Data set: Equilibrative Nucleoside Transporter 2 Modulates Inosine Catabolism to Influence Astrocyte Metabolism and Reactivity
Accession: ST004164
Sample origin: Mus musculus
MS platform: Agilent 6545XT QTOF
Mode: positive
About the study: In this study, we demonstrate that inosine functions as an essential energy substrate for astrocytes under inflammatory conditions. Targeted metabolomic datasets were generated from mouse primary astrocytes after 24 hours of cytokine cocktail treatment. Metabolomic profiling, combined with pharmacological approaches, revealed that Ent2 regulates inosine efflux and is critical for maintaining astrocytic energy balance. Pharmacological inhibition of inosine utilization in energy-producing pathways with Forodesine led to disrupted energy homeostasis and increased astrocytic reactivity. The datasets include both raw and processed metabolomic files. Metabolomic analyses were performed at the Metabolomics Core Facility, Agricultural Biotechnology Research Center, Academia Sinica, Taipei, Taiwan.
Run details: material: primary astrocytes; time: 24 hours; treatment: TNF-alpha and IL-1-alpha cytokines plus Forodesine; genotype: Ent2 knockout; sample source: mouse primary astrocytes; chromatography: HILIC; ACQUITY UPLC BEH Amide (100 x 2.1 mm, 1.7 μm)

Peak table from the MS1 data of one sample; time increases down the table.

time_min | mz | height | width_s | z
1.78 | 265.002 | 2.8e2 | 3 | -
1.78 | 449.358 | 2.7e2 | 6 | -
1.79 | 93.070 | 5.8e2 | 18 | -
1.80 | 103.050 | 1.4e3 | 3 | -
1.80 | 251.982 | 4.0e2 | 12 | -
1.80 | 180.102 | 3.0e2 | 8 | -
1.81 | 117.110 | 6.0e2 | 13 | -
1.81 | 86.071 | 5.3e2 | 10 | -
1.82 | 448.011 | 9.1e2 | 8 | -
1.82 | 223.977 | 8.1e2 | 14 | -
1.82 | 110.071 | 6.1e2 | 16 | -
1.83 | 141.091 | 3.3e2 | 8 | -
1.83 | 156.112 | 3.0e2 | 9 | -
1.83 | 143.154 | 2.6e2 | 4 | -
1.84 | 100.113 | 7.7e2 | 5 | -
1.84 | 96.081 | 5.9e2 | 11 | -
1.84 | 198.196 | 5.4e2 | 9 | -
1.84 | 155.071 | 4.3e2 | 14 | -
1.84 | 95.060 | 4.0e2 | 9 | -
1.84 | 370.106 | 3.2e2 | 3 | -
1.84 | 152.108 | 3.1e2 | 6 | -
1.85 | 226.082 | 1.0e3 | 9 | -
1.85 | 97.065 | 1.0e3 | 13 | -
1.85 | 196.144 | 8.1e2 | 9 | -
1.85 | 110.096 | 6.7e2 | 13 | -
1.85 | 93.044 | 5.8e2 | 10 | -
1.85 | 157.169 | 5.5e2 | 21 | -
1.85 | 118.122 | 5.2e2 | 12 | -
1.85 | 153.091 | 5.0e2 | 16 | -
1.85 | 75.092 | 4.6e2 | 4 | -
1.85 | 100.077 | 3.7e2 | 5 | -
1.85 | 88.076 | 2.8e2 | 4 | -
1.86 | 86.060 | 1.2e3 | 15 | -
1.86 | 104.071 | 1.0e3 | 9 | -
1.86 | 139.075 | 6.0e2 | 18 | -
1.86 | 70.065 | 5.4e2 | 22 | -
1.86 | 108.080 | 4.2e2 | 18 | -
1.87 | 122.081 | 1.4e3 | 10 | -
1.87 | 228.226 | 1.2e3 | 15 | -
1.87 | 247.074 | 5.8e2 | 10 | -
1.87 | 175.002 | 5.8e2 | 5 | -
1.87 | 109.101 | 5.2e2 | 17 | -
1.87 | 101.060 | 5.0e2 | 15 | -
1.87 | 222.113 | 4.6e2 | 15 | -
1.87 | 189.072 | 3.8e2 | 3 | -
1.87 | 155.080 | 3.2e2 | 4 | -
1.87 | 166.086 | 2.9e2 | 5 | -
1.87 | 376.183 | 9.4e2 | 4 | -
1.87 | 95.086 | 7.5e2 | 14 | -
1.87 | 253.061 | 6.8e2 | 2 | -
1.87 | 124.076 | 6.6e2 | 3 | -
1.87 | 113.060 | 6.4e2 | 8 | -
1.87 | 83.085 | 5.7e2 | 6 | -
1.87 | 157.134 | 4.2e2 | 4 | -
1.87 | 444.403 | 2.5e2 | 3 | -
1.88 | 231.080 | 1.5e3 | 3 | -
1.88 | 103.086 | 1.4e3 | 8 | -
1.88 | 272.185 | 1.2e3 | 7 | -
1.88 | 239.015 | 9.3e2 | 7 | -
1.88 | 80.948 | 8.5e2 | 3 | -
1.88 | 185.165 | 6.2e2 | 4 | -
1.88 | 121.101 | 5.9e2 | 17 | -
1.88 | 128.071 | 5.6e2 | 14 | -
1.88 | 182.031 | 5.4e2 | 9 | -
1.88 | 55.054 | 4.6e2 | 14 | -
1.88 | 142.123 | 4.5e2 | 21 | -
1.88 | 290.123 | 4.4e2 | 6 | -
1.88 | 250.986 | 4.1e2 | 4 | -
1.88 | 123.117 | 4.0e2 | 13 | -
1.88 | 158.028 | 3.8e2 | 9 | -
1.88 | 111.043 | 3.7e2 | 7 | -
1.88 | 155.108 | 3.6e2 | 6 | -
1.88 | 226.180 | 3.4e2 | 3 | -
1.89 | 94.040 | 1.3e3 | 7 | -
1.89 | 427.377 | 9.2e2 | 5 | -
1.89 | 213.069 | 8.1e2 | 4 | -
1.89 | 391.284 | 7.2e2 | 6 | -
1.89 | 120.019 | 7.2e2 | 3 | -
1.89 | 96.922 | 6.8e2 | 3 | -
1.89 | 169.086 | 5.3e2 | 16 | -
1.89 | 240.101 | 4.6e2 | 6 | -
1.89 | 85.028 | 4.2e2 | 7 | -
1.89 | 99.055 | 4.0e2 | 5 | -
1.89 | 337.141 | 3.8e2 | 2 | -
1.89 | 352.043 | 3.7e2 | 3 | -
1.90 | 141.010 | 1.2e3 | 2 | -
1.90 | 399.346 | 1.1e3 | 9 | -
1.90 | 118.066 | 1.1e3 | 2 | -
1.90 | 129.102 | 9.7e2 | 4 | -
1.90 | 183.996 | 8.4e2 | 2 | -
1.90 | 244.011 | 8.2e2 | 6 | -
1.90 | 425.362 | 8.2e2 | 2 | -
1.90 | 112.895 | 8.1e2 | 2 | -
1.90 | 225.035 | 7.2e2 | 3 | -
1.90 | 165.010 | 7.0e2 | 3 | -
1.90 | 183.021 | 6.7e2 | 3 | -
1.90 | 181.999 | 6.3e2 | 3 | -
1.90 | 159.059 | 6.0e2 | 2 | -
1.90 | 343.005 | 4.7e2 | 2 | -
1.90 | 193.994 | 4.2e2 | 2 | -
1.91 | 713.065 | 1.0e3 | 4 | -
1.91 | 715.062 | 9.6e2 | 3 | -
1.91 | 448.049 | 7.8e2 | 5 | -
1.91 | 501.053 | 6.3e2 | 4 | -
1.91 | 395.047 | 5.1e2 | 13 | -
1.91 | 709.070 | 4.9e2 | 3 | -
1.91 | 442.058 | 4.2e2 | 4 | -
1.92 | 446.052 | 1.3e3 | 5 | -
1.92 | 444.056 | 1.0e3 | 6 | -
1.92 | 499.056 | 9.3e2 | 4 | -
1.92 | 711.067 | 8.0e2 | 5 | -
1.92 | 717.059 | 4.5e2 | 5 | -
1.92 | 391.052 | 1.0e3 | 7 | -
1.92 | 497.059 | 6.7e2 | 4 | -
1.92 | 389.056 | 4.7e2 | 8 | -
1.93 | 393.050 | 9.1e2 | 8 | -
1.93 | 552.059 | 4.1e2 | 7 | -
1.96 | 336.052 | 1.1e3 | 15 | -
1.96 | 1194.085 | 6.0e2 | 12 | -
1.97 | 339.048 | 3.2e2 | 7 | -
1.97 | 1198.079 | 3.4e2 | 11 | -
1.99 | 1196.082 | 6.3e2 | 12 | -
1.99 | 554.056 | 3.5e2 | 10 | -
2.00 | 1192.088 | 4.8e2 | 12 | -
2.01 | 1190.092 | 3.4e2 | 9 | -
2.06 | 143.063 | 1.1e3 | 13 | -
2.06 | 71.037 | 1.0e3 | 14 | -
2.06 | 90.061 | 9.4e2 | 13 | -
2.07 | 249.070 | 4.4e2 | 12 | -
2.07 | 553.057 | 3.7e2 | 9 | -
2.07 | 141.067 | 1.5e3 | 15 | -
2.07 | 107.087 | 1.3e3 | 12 | -
2.07 | 196.067 | 7.9e2 | 14 | -
2.07 | 194.070 | 6.4e2 | 14 | -
2.07 | 73.034 | 4.9e2 | 9 | -
2.07 | 247.073 | 3.2e2 | 3 | -
2.08 | 124.041 | 9.6e2 | 12 | -
2.08 | 342.044 | 7.4e2 | 15 | -
2.08 | 126.037 | 6.8e2 | 13 | -
2.08 | 289.040 | 6.4e2 | 13 | -
2.08 | 246.170 | 5.4e2 | 4 | -
2.09 | 234.041 | 8.5e2 | 12 | -
2.10 | 230.046 | 1.4e3 | 14 | -
2.10 | 85.910 | 6.4e2 | 22 | -
2.10 | 154.041 | 3.0e2 | 4 | -
2.11 | 57.042 | 2.8e2 | 2 | -
2.12 | 83.911 | 1.4e3 | 25 | -
2.12 | 343.005 | 1.0e3 | 4 | -
2.12 | 110.045 | 7.6e2 | 5 | -
2.12 | 109.101 | 7.6e2 | 21 | -
2.12 | 291.998 | 6.5e2 | 4 | -
2.12 | 288.005 | 6.1e2 | 5 | -
2.12 | 197.973 | 6.0e2 | 5 | -
2.12 | 93.019 | 5.3e2 | 5 | -
2.12 | 236.999 | 5.3e2 | 5 | -
2.12 | 142.122 | 4.4e2 | 21 | -
2.12 | 81.913 | 4.3e2 | 8 | -
2.12 | 126.020 | 3.1e2 | 4 | -
2.12 | 112.051 | 1.4e3 | 5 | -
2.12 | 81.070 | 9.9e2 | 22 | -
2.12 | 233.004 | 8.5e2 | 4 | -
2.12 | 95.086 | 8.5e2 | 22 | -
2.12 | 290.002 | 8.4e2 | 5 | -
2.12 | 345.002 | 8.2e2 | 5 | -
2.12 | 235.002 | 6.0e2 | 4 | -
2.12 | 199.970 | 5.6e2 | 4 | -
2.12 | 185.993 | 5.4e2 | 5 | -
2.12 | 108.044 | 5.0e2 | 11 | -
2.12 | 341.008 | 5.0e2 | 4 | -
2.12 | 346.999 | 3.7e2 | 3 | -
2.12 | 274.085 | 3.7e2 | 2 | -
2.12 | 285.101 | 3.4e2 | 3 | -
2.12 | 226.180 | 3.1e2 | 3 | -
2.13 | 425.362 | 6.4e2 | 19 | -
2.13 | 186.954 | 5.8e2 | 5 | -
2.13 | 125.096 | 4.2e2 | 6 | -
2.13 | 349.957 | 3.8e2 | 4 | -
2.13 | 294.958 | 3.2e2 | 3 | -
2.14 | 125.071 | 1.0e3 | 18 | -
2.14 | 399.347 | 9.8e2 | 20 | -
2.14 | 112.895 | 9.5e2 | 12 | -
2.14 | 427.377 | 8.0e2 | 19 | -
2.14 | 169.086 | 6.6e2 | 21 | -
2.14 | 188.951 | 6.0e2 | 5 | -
2.14 | 314.092 | 5.9e2 | 7 | -
2.14 | 128.070 | 5.9e2 | 11 | -
2.14 | 347.960 | 4.1e2 | 3 | -
2.14 | 165.054 | 3.7e2 | 11 | -
2.14 | 360.976 | 3.2e2 | 3 | -
2.14 | 112.095 | 2.9e2 | 4 | -
2.15 | 97.065 | 1.3e3 | 20 | -
2.15 | 96.922 | 7.6e2 | 12 | -
2.15 | 129.102 | 5.2e2 | 21 | -
2.15 | 202.927 | 4.6e2 | 4 | -
2.15 | 123.117 | 4.6e2 | 20 | -
2.15 | 199.983 | 3.7e2 | 13 | -
2.15 | 313.096 | 3.5e2 | 4 | -
2.15 | 244.155 | 3.3e2 | 5 | -
2.15 | 183.102 | 3.2e2 | 4 | -
2.15 | 250.987 | 3.2e2 | 16 | -
2.16 | 203.223 | 1.0e3 | 4 | -
2.16 | 637.384 | 6.7e2 | 6 | -
2.16 | 78.985 | 4.9e2 | 19 | -
2.16 | 114.102 | 4.2e2 | 4 | -
2.16 | 71.086 | 3.5e2 | 12 | -
2.17 | 80.948 | 8.6e2 | 13 | -
2.17 | 281.189 | 4.8e2 | 5 | -
2.17 | 83.085 | 4.4e2 | 16 | -
2.17 | 96.045 | 3.4e2 | 9 | -
2.17 | 153.091 | 6.3e2 | 21 | -
2.17 | 216.032 | 4.7e2 | 13 | -
2.17 | 181.124 | 3.7e2 | 3 | -
2.17 | 121.040 | 3.6e2 | 20 | -
2.17 | 185.118 | 3.1e2 | 14 | -
2.17 | 400.350 | 2.9e2 | 7 | -
2.17 | 149.096 | 2.6e2 | 7 | -
2.18 | 144.011 | 5.4e2 | 4 | -
2.18 | 106.066 | 3.9e2 | 16 | -
2.19 | 56.049 | 1.5e3 | 5 | -
2.19 | 73.011 | 1.3e3 | 5 | -
2.19 | 183.077 | 1.3e3 | 5 | -
2.19 | 70.066 | 1.2e3 | 9 | -
2.19 | 102.055 | 1.2e3 | 7 | -
2.19 | 170.044 | 1.1e3 | 5 | -
2.19 | 157.043 | 7.4e2 | 6 | -
2.19 | 239.046 | 7.2e2 | 5 | -
2.19 | 109.065 | 6.0e2 | 12 | -
2.19 | 57.034 | 5.6e2 | 9 | -
2.19 | 90.038 | 5.5e2 | 5 | -
2.19 | 190.016 | 5.2e2 | 5 | -
2.19 | 179.079 | 4.5e2 | 5 | -
2.19 | 112.022 | 3.7e2 | 3 | -
2.19 | 82.945 | 3.5e2 | 9 | -
2.19 | 114.893 | 3.4e2 | 4 | -
2.19 | 74.060 | 3.3e2 | 4 | -
2.20 | 107.049 | 1.4e3 | 6 | -
2.20 | 86.990 | 1.4e3 | 5 | -
2.20 | 85.028 | 1.1e3 | 10 | -
2.20 | 80.050 | 6.6e2 | 9 | -
2.20 | 233.157 | 6.4e2 | 9 | -
2.20 | 171.059 | 6.2e2 | 5 | -
2.20 | 111.044 | 5.1e2 | 21 | -
2.20 | 167.089 | 5.0e2 | 7 | -
2.20 | 199.090 | 5.0e2 | 9 | -
2.20 | 173.081 | 3.2e2 | 8 | -
2.20 | 413.265 | 2.8e2 | 4 | -
2.21 | 79.054 | 1.0e3 | 10 | -
2.21 | 121.064 | 4.6e2 | 10 | -
2.21 | 139.032 | 4.2e2 | 3 | -
2.21 | 82.998 | 4.2e2 | 28 | -
2.21 | 210.050 | 4.1e2 | 7 | -
2.21 | 141.101 | 3.3e2 | 4 | -
2.21 | 384.186 | 2.5e2 | 3 | -
2.22 | 119.035 | 1.1e3 | 11 | -
2.22 | 131.049 | 9.8e2 | 7 | -
2.22 | 239.186 | 6.5e2 | 9 | -
2.22 | 94.040 | 6.0e2 | 14 | -
2.22 | 243.041 | 5.6e2 | 4 | -
2.22 | 288.289 | 4.9e2 | 45 | -
2.22 | 98.006 | 3.5e2 | 4 | -
2.22 | 170.117 | 3.4e2 | 5 | -
2.22 | 411.017 | 3.2e2 | 4 | -
2.22 | 89.042 | 6.4e2 | 8 | -
2.22 | 108.080 | 4.5e2 | 17 | -
2.22 | 149.059 | 3.8e2 | 7 | -
2.22 | 151.086 | 3.2e2 | 6 | -
2.23 | 91.054 | 9.4e2 | 11 | -
2.23 | 111.080 | 6.8e2 | 19 | -
2.23 | 115.076 | 6.8e2 | 21 | -
2.23 | 395.043 | 6.6e2 | 10 | -
2.23 | 156.048 | 5.8e2 | 15 | -
2.23 | 211.134 | 3.1e2 | 9 | -
2.24 | 146.060 | 1.1e3 | 7 | -
2.24 | 121.101 | 6.9e2 | 21 | -
2.24 | 101.060 | 5.7e2 | 21 | -
2.24 | 118.066 | 5.4e2 | 10 | -
2.24 | 89.059 | 3.7e2 | 17 | -
2.24 | 179.107 | 3.5e2 | 9 | -
2.24 | 88.076 | 2.6e2 | 6 | -
2.25 | 135.030 | 1.4e3 | 9 | -
2.25 | 93.070 | 9.6e2 | 15 | -
2.25 | 205.097 | 7.8e2 | 7 | -
2.25 | 297.154 | 6.1e2 | 6 | -
2.25 | 117.023 | 4.9e2 | 5 | -
2.25 | 372.007 | 4.6e2 | 3 | -
2.25 | 105.070 | 4.1e2 | 10 | -
2.25 | 226.107 | 3.8e2 | 15 | -
2.25 | 193.122 | 3.7e2 | 10 | -
2.25 | 112.095 | 3.2e2 | 2 | -
2.25 | 196.169 | 2.5e2 | 3 | -
2.26 | 269.088 | 1.2e3 | 11 | -
2.26 | 147.988 | 1.1e3 | 6 | -
2.26 | 247.074 | 9.1e2 | 8 | -
2.26 | 153.059 | 6.6e2 | 10 | -
2.26 | 144.081 | 6.3e2 | 6 | -
2.26 | 124.086 | 5.1e2 | 27 | -
2.26 | 303.010 | 3.6e2 | 3 | -
2.26 | 155.108 | 3.6e2 | 10 | -
2.26 | 169.133 | 3.6e2 | 8 | -
2.26 | 199.107 | 3.4e2 | 5 | -
2.26 | 249.061 | 3.2e2 | 4 | -
2.26 | 114.893 | 2.9e2 | 3 | -
2.27 | 132.080 | 1.5e3 | 7 | -
2.27 | 240.043 | 1.1e3 | 5 | -
2.27 | 253.075 | 1.0e3 | 5 | -
2.27 | 223.977 | 9.7e2 | 20 | -
2.27 | 130.065 | 6.9e2 | 6 | -
2.27 | 156.077 | 6.8e2 | 5 | -
2.27 | 421.328 | 6.5e2 | 17 | -
2.27 | 227.095 | 5.4e2 | 7 | -
2.27 | 117.058 | 4.3e2 | 5 | -
2.27 | 200.095 | 1.5e3 | 12 | -
2.27 | 168.065 | 1.4e3 | 5 | -
2.27 | 95.060 | 1.1e3 | 7 | -
2.27 | 326.091 | 7.9e2 | 10 | -
2.27 | 75.055 | 4.9e2 | 4 | -
2.27 | 231.025 | 3.9e2 | 16 | -
2.27 | 150.111 | 2.7e2 | 4 | -
2.28 | 174.038 | 1.2e3 | 9 | -
2.28 | 96.080 | 6.8e2 | 20 | -
2.28 | 99.044 | 6.6e2 | 20 | -
2.28 | 196.054 | 5.2e2 | 4 | -
2.28 | 251.982 | 4.5e2 | 18 | -
2.28 | 143.154 | 3.8e2 | 14 | -
2.28 | 133.085 | 3.3e2 | 5 | -
2.29 | 139.075 | 6.1e2 | 21 | -
2.29 | 182.081 | 5.5e2 | 19 | -
2.29 | 449.359 | 3.5e2 | 9 | -
2.30 | 309.042 | 5.9e2 | 12 | -
2.30 | 136.075 | 4.9e2 | 12 | -
2.30 | 119.087 | 4.6e2 | 20 | -
2.30 | 183.102 | 4.6e2 | 12 | -
2.30 | 83.050 | 3.2e2 | 4 | -
2.30 | 82.914 | 2.8e2 | 2 | -
2.31 | 155.070 | 6.4e2 | 10 | -
2.31 | 180.102 | 4.8e2 | 19 | -
2.31 | 88.039 | 3.6e2 | 6 | -
2.31 | 243.130 | 2.7e2 | 9 | -
2.32 | 123.081 | 1.4e3 | 21 | -
2.32 | 355.117 | 1.3e3 | 10 | -
2.32 | 116.071 | 4.8e2 | 17 | -
2.32 | 195.138 | 5.1e2 | 20 | -
2.32 | 296.243 | 4.2e2 | 27 | -
2.32 | 154.086 | 3.4e2 | 18 | -
2.32 | 257.068 | 3.2e2 | 3 | -
2.32 | 95.049 | 2.9e2 | 2 | -
2.33 | 358.136 | 7.3e2 | 9 | -
2.33 | 380.118 | 5.6e2 | 8 | -
2.33 | 327.141 | 3.2e2 | 10 | -
2.33 | 109.040 | 2.8e2 | 4 | -
2.33 | 152.107 | 2.6e2 | 15 | -
2.33 | 376.258 | 2.6e2 | 5 | -
2.34 | 242.127 | 1.2e3 | 12 | -
2.34 | 82.065 | 7.8e2 | 44 | -
2.34 | 127.075 | 6.1e2 | 20 | -
2.34 | 253.128 | 5.6e2 | 5 | -
2.34 | 222.113 | 5.1e2 | 22 | -
2.34 | 74.096 | 4.2e2 | 9 | -
2.34 | 141.091 | 4.0e2 | 17 | -
2.34 | 126.056 | 3.1e2 | 5 | -
2.34 | 225.206 | 2.8e2 | 3 | -
2.35 | 194.117 | 9.1e2 | 44 | -
2.35 | 170.128 | 5.5e2 | 4 | -
2.35 | 313.051 | 5.2e2 | 12 | -
2.35 | 215.138 | 4.8e2 | 5 | -
2.35 | 126.001 | 4.8e2 | 4 | -
2.35 | 391.284 | 4.4e2 | 19 | -
2.35 | 89.042 | 4.3e2 | 3 | -
2.35 | 359.127 | 4.2e2 | 10 | -
2.36 | 138.066 | 1.3e3 | 12 | -
2.36 | 395.089 | 8.8e2 | 8 | -
2.36 | 199.054 | 6.3e2 | 5 | -
2.36 | 173.074 | 5.7e2 | 3 | -
2.36 | 173.037 | 5.5e2 | 4 | -
2.36 | 94.065 | 5.4e2 | 12 | -
2.36 | 188.037 | 4.8e2 | 4 | -
2.36 | 156.139 | 4.8e2 | 20 | -
2.36 | 162.021 | 4.3e2 | 6 | -
2.36 | 234.090 | 3.9e2 | 10 | -
2.36 | 102.091 | 3.2e2 | 5 | -
2.36 | 175.001 | 3.1e2 | 4 | -
2.37 | 303.185 | 1.3e3 | 9 | -
2.37 | 250.080 | 1.2e3 | 4 | -
2.37 | 213.032 | 1.2e3 | 4 | -
2.37 | 100.040 | 1.2e3 | 5 | -
2.37 | 104.071 | 1.2e3 | 13 | -
2.37 | 101.070 | 7.5e2 | 4 | -
2.37 | 322.022 | 5.9e2 | 4 | -
2.37 | 247.057 | 5.4e2 | 4 | -
2.37 | 196.144 | 5.3e2 | 27 | -
2.37 | 129.066 | 4.7e2 | 3 | -
2.37 | 111.055 | 4.3e2 | 4 | -
2.37 | 161.037 | 4.1e2 | 2 | -
2.37 | 183.080 | 4.0e2 | 4 | -
2.37 | 219.042 | 3.8e2 | 3 | -
2.37 | 325.167 | 3.7e2 | 5 | -
2.37 | 206.090 | 3.5e2 | 2 | -
2.37 | 377.184 | 3.3e2 | 3 | -
2.37 | 229.027 | 3.1e2 | 2 | -
2.37 | 306.049 | 1.3e3 | 4 | -
